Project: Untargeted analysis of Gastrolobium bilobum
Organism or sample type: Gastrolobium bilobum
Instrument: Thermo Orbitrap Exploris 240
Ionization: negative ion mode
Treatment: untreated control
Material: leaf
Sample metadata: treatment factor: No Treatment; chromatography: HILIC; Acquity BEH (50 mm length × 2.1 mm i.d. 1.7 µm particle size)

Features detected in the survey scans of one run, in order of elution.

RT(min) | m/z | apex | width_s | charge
1.43 | 386.8413 | 3.5e5 | 7 | -
1.43 | 170.8332 | 1.6e5 | 9 | -
1.43 | 365.1067 | 1.5e5 | 2 | -
1.43 | 376.8125 | 1.0e5 | 4 | -
1.43 | 404.8465 | 5.8e4 | 4 | -
1.43 | 421.1656 | 4.3e4 | 1 | -
1.43 | 238.0488 | 5.9e4 | 2 | -
1.44 | 180.8996 | 2.9e5 | 8 | -
1.44 | 182.8967 | 1.0e5 | 7 | -
1.44 | 408.8231 | 8.2e4 | 5 | -
1.44 | 482.7893 | 6.0e4 | 7 | -
1.44 | 258.9159 | 2.3e5 | 5 | -
1.44 | 388.8415 | 6.7e4 | 9 | -
1.44 | 265.0678 | 1.2e5 | 2 | -
1.44 | 144.9774 | 4.7e4 | 4 | -
1.44 | 441.1896 | 4.6e4 | 2 | -
1.44 | 299.0903 | 8.3e4 | 1 | -
1.45 | 468.2086 | 1.7e5 | 1 | -
1.45 | 326.1093 | 1.4e5 | 1 | -
1.45 | 451.2184 | 1.1e5 | 1 | -
1.45 | 142.8967 | 6.1e4 | 6 | -
1.45 | 69.2408 | 1.7e5 | 1 | -
1.45 | 129.0193 | 1.7e5 | 6 | -
1.45 | 309.1191 | 1.3e5 | 2 | -
1.45 | 374.1195 | 4.6e4 | 1 | -
1.45 | 171.0663 | 2.8e5 | 1 | -
1.45 | 117.0193 | 1.2e5 | 3 | -
1.45 | 403.1147 | 1.2e5 | 1 | -
1.45 | 691.1493 | 6.3e4 | 2 | -
1.45 | 76.2403 | 4.7e4 | 1 | -
1.46 | 347.0926 | 2.0e5 | 1 | -
1.46 | 147.0663 | 1.8e5 | 2 | -
1.46 | 737.1546 | 6.8e4 | 2 | -
1.46 | 466.1930 | 4.5e4 | 1 | -
1.46 | 345.0958 | 4.5e5 | 1 | -
1.46 | 98.9068 | 1.3e5 | 5 | -
1.46 | 478.1566 | 1.3e5 | 2 | -
1.46 | 468.1277 | 1.2e5 | 1 | 1
1.46 | 432.1511 | 1.2e5 | 1 | -
1.46 | 355.1246 | 3.7e5 | 1 | 1
